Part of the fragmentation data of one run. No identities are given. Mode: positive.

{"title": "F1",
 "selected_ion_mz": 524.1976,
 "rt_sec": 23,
 "msms": [[119.0498, 4], [123.0443, 12], [136.0758, 74], [137.0783, 8], [147.0447, 10], [165.0553, 94], [166.0592, 12], [182.0818, 100], [183.0864, 13], [365.1035, 4]]}

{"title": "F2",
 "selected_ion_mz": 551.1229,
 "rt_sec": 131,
 "msms": [[135.0434, 5], [145.0281, 7], [163.0392, 100], [164.0436, 11], [237.0067, 3], [273.0277, 6], [393.0457, 5], [411.0610, 13], [412.0652, 5], [429.0714, 16]]}

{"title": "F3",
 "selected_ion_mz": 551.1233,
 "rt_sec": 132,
 "msms": [[135.0450, 9], [145.0290, 9], [163.0393, 100], [164.0432, 13], [231.0172, 6], [273.0300, 8], [374.0673, 5], [393.0483, 6], [411.0625, 19], [429.0731, 17]]}

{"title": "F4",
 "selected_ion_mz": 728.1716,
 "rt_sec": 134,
 "msms": [[163.0397, 41], [164.0427, 4], [355.1035, 8], [359.0732, 2], [374.0789, 3], [377.0855, 100], [378.0885, 13]]}

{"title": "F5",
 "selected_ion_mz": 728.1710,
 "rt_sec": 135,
 "msms": [[163.0394, 39], [164.0423, 3], [215.0528, 2], [355.1039, 9], [374.0765, 3], [377.0852, 100], [378.0880, 13]]}

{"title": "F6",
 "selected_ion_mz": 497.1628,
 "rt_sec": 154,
 "msms": [[317.0894, 13], [318.0859, 4], [497.1656, 100]]}

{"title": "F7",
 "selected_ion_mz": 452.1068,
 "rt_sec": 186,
 "msms": [[127.0407, 17], [149.0212, 38], [185.0392, 17], [267.0876, 23], [311.0728, 29], [329.0879, 100], [353.0849, 20], [393.1194, 44], [395.0977, 56]]}

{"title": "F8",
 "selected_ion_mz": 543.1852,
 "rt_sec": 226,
 "msms": [[381.1281, 10], [543.1851, 100]]}

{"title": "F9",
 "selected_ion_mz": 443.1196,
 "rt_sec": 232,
 "msms": [[127.0388, 5], [149.0612, 5], [167.0728, 13], [177.0567, 16], [178.0593, 6], [195.0655, 100], [196.0703, 13], [289.0526, 5]]}

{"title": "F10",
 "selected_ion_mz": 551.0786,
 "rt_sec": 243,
 "msms": [[103.0151, 16], [121.0246, 18], [147.0055, 37], [163.0385, 31], [164.0428, 17], [203.0290, 16], [209.0049, 37], [227.0163, 77], [389.0482, 100], [551.0787, 18]]}

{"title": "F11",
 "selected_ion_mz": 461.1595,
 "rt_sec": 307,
 "msms": [[121.0288, 100], [162.0727, 8], [248.0832, 6], [263.1044, 13], [276.0766, 6], [291.0670, 6], [291.1040, 25], [292.1076, 16], [308.1095, 7], [323.1255, 16]]}

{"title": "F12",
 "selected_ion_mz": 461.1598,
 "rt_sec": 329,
 "msms": [[121.0287, 100], [137.0595, 13], [199.0772, 9], [231.0820, 10], [263.1059, 20], [276.0764, 9], [277.0858, 10], [291.1004, 64], [292.1047, 24], [323.1285, 40]]}

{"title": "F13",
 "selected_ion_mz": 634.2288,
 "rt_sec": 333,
 "msms": [[121.0292, 60], [122.0324, 6], [137.0623, 5], [263.1053, 8], [291.1021, 56], [292.1063, 11], [323.1292, 100], [324.1335, 23], [341.1338, 6], [461.1594, 14]]}

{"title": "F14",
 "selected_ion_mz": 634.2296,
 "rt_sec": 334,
 "msms": [[121.0285, 64], [122.0315, 4], [217.0907, 4], [263.1096, 7], [291.1018, 48], [292.1108, 10], [323.1289, 100], [324.1315, 19], [341.1385, 10], [461.1605, 9]]}

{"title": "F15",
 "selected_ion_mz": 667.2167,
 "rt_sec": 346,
 "msms": [[122.0331, 4], [137.0599, 6], [143.0102, 4], [291.1068, 3], [323.1274, 5], [324.1348, 6], [391.1491, 6], [622.0295, 100], [623.0364, 19], [667.2159, 56]]}

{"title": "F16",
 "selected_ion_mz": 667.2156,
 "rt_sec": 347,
 "msms": [[121.0274, 4], [137.0609, 3], [323.1177, 3], [391.1535, 7], [392.1530, 3], [540.0069, 4], [558.0078, 2], [622.0287, 100], [623.0236, 13], [667.2173, 28]]}

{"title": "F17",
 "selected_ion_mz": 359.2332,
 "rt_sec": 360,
 "msms": [[148.0772, 16], [161.0826, 5], [162.0930, 41], [163.0920, 12], [206.1070, 11], [207.1149, 7], [272.2018, 10], [314.2100, 7], [359.2352, 100]]}

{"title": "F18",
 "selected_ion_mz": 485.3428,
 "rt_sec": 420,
 "msms": [[203.0858, 67], [215.0872, 60], [216.0923, 49], [217.1016, 68], [229.1012, 69], [231.1162, 50], [241.1022, 77], [243.1155, 54], [255.1165, 52], [485.3430, 100]]}

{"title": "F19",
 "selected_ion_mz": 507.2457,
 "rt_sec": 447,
 "msms": [[124.9389, 11], [170.9791, 36], [171.9850, 3], [227.0040, 6], [245.0132, 5], [325.2119, 7], [337.2712, 17], [338.2816, 9], [461.2067, 9], [507.2454, 100]]}

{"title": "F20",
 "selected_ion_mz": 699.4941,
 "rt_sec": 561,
 "msms": [[148.9962, 32], [183.0403, 12], [261.2244, 13], [571.4696, 25], [572.4838, 15], [573.4872, 100], [574.4901, 45], [575.5052, 76], [576.5053, 29], [697.4794, 42]]}

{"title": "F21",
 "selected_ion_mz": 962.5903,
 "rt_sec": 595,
 "msms": [[335.2574, 1], [681.3444, 5], [682.3472, 1], [683.3608, 6], [684.3627, 2], [799.5341, 1], [962.5901, 100]]}

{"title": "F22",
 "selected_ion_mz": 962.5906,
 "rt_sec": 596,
 "msms": [[337.2709, 1], [338.2780, 1], [681.3442, 7], [682.3519, 2], [683.3582, 7], [684.3653, 2], [799.5261, 1], [962.5900, 100]]}

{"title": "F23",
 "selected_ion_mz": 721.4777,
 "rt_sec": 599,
 "msms": [[148.9974, 100], [573.4874, 34], [575.5002, 26], [595.4707, 85], [596.4759, 34], [597.4827, 38], [599.5010, 45], [621.4867, 33], [719.4613, 38], [721.4753, 70]]}

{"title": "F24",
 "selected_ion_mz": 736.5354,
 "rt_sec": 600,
 "msms": [[184.0734, 23], [185.0768, 1], [482.3085, 1], [549.4872, 3], [550.4852, 2], [597.4849, 1], [733.5595, 1], [734.5197, 1], [734.5670, 3], [736.5339, 100]]}

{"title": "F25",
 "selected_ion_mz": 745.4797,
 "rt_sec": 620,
 "msms": [[148.9981, 100], [195.0028, 32], [465.2373, 14], [597.4854, 24], [598.4902, 13], [605.5507, 26], [619.4709, 59], [620.4754, 27], [743.4588, 17], [745.4755, 75]]}

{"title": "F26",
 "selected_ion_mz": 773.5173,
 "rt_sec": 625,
 "msms": [[184.0753, 9], [195.0025, 2], [493.2739, 7], [494.2744, 2], [495.2942, 2], [521.3164, 8], [599.4990, 6], [770.4718, 2], [771.4839, 3], [773.5148, 100]]}

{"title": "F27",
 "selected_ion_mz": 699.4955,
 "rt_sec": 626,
 "msms": [[95.0872, 17], [148.9975, 68], [549.4877, 20], [571.4709, 45], [572.4724, 17], [573.4873, 100], [574.4931, 55], [575.5014, 64], [599.5002, 21], [697.4819, 45]]}

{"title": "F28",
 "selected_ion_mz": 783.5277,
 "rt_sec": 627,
 "msms": [[121.1032, 6], [135.1189, 5], [146.9828, 5], [184.0727, 29], [261.2198, 4], [335.2585, 4], [337.2728, 7], [597.4891, 100], [598.4926, 47], [599.4998, 19]]}

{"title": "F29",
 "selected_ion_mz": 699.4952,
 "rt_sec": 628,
 "msms": [[148.9978, 47], [549.4862, 18], [571.4666, 33], [572.4725, 15], [573.4885, 100], [574.4893, 42], [575.5035, 56], [576.5085, 15], [599.5013, 20], [697.4752, 42]]}

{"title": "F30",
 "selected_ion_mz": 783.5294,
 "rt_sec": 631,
 "msms": [[121.1008, 4], [123.1183, 4], [146.9788, 5], [184.0738, 19], [261.2222, 4], [263.2382, 7], [335.2612, 5], [597.4885, 100], [598.4917, 47], [599.4990, 17]]}

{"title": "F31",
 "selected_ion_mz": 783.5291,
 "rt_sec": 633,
 "msms": [[81.0727, 3], [95.0842, 4], [109.1002, 3], [183.0424, 7], [184.0732, 17], [263.2375, 6], [337.2723, 6], [597.4867, 100], [598.4932, 46], [599.4925, 14]]}

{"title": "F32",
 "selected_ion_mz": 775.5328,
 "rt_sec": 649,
 "msms": [[337.1700, 6], [337.2742, 20], [339.2889, 8], [497.3065, 8], [498.3139, 6], [519.2977, 13], [599.4932, 8], [601.5255, 8], [609.4533, 7], [775.5336, 100]]}

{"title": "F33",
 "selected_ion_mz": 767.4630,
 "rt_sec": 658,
 "msms": [[195.0046, 23], [325.2110, 7], [337.2740, 5], [465.2371, 6], [467.2563, 6], [487.2125, 8], [489.2344, 11], [597.4911, 30], [598.4910, 8], [767.4612, 100]]}

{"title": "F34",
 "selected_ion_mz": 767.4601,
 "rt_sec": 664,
 "msms": [[195.0034, 30], [323.1985, 7], [325.2101, 11], [465.2332, 10], [487.2237, 6], [489.2339, 6], [573.4861, 5], [597.4875, 22], [764.5062, 5], [767.4625, 100]]}

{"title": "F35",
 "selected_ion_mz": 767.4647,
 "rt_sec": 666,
 "msms": [[195.0013, 36], [325.2191, 6], [487.2342, 9], [489.2441, 5], [573.4827, 9], [597.4954, 17], [598.4913, 8], [764.5149, 6], [765.4408, 7], [767.4657, 100]]}

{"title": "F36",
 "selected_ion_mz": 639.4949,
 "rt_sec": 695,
 "msms": [[337.2805, 5], [359.2526, 4], [639.4957, 100]]}

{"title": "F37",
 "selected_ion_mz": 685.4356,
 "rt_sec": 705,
 "msms": [[685.4357, 100]]}

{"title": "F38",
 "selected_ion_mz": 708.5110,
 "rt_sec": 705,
 "msms": [[495.2661, 64], [496.2710, 18], [551.3286, 93], [552.3319, 36], [607.3918, 100], [608.3953, 44], [609.3977, 10], [663.4532, 97], [664.4564, 48], [665.4611, 10]]}

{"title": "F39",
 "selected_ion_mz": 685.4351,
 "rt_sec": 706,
 "msms": [[685.4354, 100]]}

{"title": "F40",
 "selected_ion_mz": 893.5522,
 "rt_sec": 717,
 "msms": [[539.2419, 100], [540.2435, 36], [541.2451, 7], [583.2277, 4], [614.2472, 4], [615.2589, 30], [616.2604, 11], [617.2554, 2], [893.5560, 44]]}

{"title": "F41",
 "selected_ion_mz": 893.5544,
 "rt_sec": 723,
 "msms": [[538.2377, 2], [539.2421, 100], [540.2454, 36], [541.2481, 7], [583.2328, 3], [614.2505, 4], [615.2579, 28], [616.2623, 13], [617.2677, 2], [893.5547, 35]]}

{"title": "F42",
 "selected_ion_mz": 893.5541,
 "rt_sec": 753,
 "msms": [[538.2349, 5], [539.2416, 100], [540.2458, 35], [541.2455, 7], [583.2282, 5], [614.2516, 7], [615.2572, 76], [616.2612, 24], [617.2589, 7], [893.5541, 95]]}

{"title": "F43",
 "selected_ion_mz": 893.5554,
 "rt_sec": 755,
 "msms": [[539.2418, 98], [540.2445, 40], [541.2557, 4], [615.2565, 50], [616.2581, 24], [617.2798, 4], [893.5523, 100]]}

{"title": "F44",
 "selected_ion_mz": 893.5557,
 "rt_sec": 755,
 "msms": [[538.2354, 3], [539.2401, 100], [540.2469, 33], [541.2558, 8], [542.2228, 3], [583.2410, 8], [615.2540, 37], [616.2523, 14], [617.2640, 5], [893.5543, 55]]}

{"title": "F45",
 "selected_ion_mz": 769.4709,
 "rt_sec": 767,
 "msms": [[170.9788, 6], [325.2107, 12], [326.2105, 4], [467.2520, 11], [489.2355, 11], [599.4997, 9], [600.4975, 5], [767.4598, 11], [769.4715, 100]]}

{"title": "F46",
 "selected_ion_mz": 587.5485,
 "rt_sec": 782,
 "msms": [[587.4363, 3], [587.5471, 100]]}

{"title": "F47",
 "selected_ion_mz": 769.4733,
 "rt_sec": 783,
 "msms": [[170.9762, 3], [195.0021, 8], [198.9727, 3], [325.2134, 11], [326.2163, 3], [467.2535, 10], [489.2426, 9], [490.2364, 2], [767.4766, 7], [769.4732, 100]]}

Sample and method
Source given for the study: food metagenome
Mass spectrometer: maXis
Preparation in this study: Standard ethanol extraction; C18 reversed-phase UHPLC; Bruker maXis Impact QTOF, positive polarity LC-MS/MS.
Material: orange carrot
Method: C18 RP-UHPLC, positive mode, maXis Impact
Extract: ethanol
Dataset: GFOP - Food - Plate20 fruit/veg
Tags: Global FoodOmics, GFOP, food, fruit, vegetable, metabolome
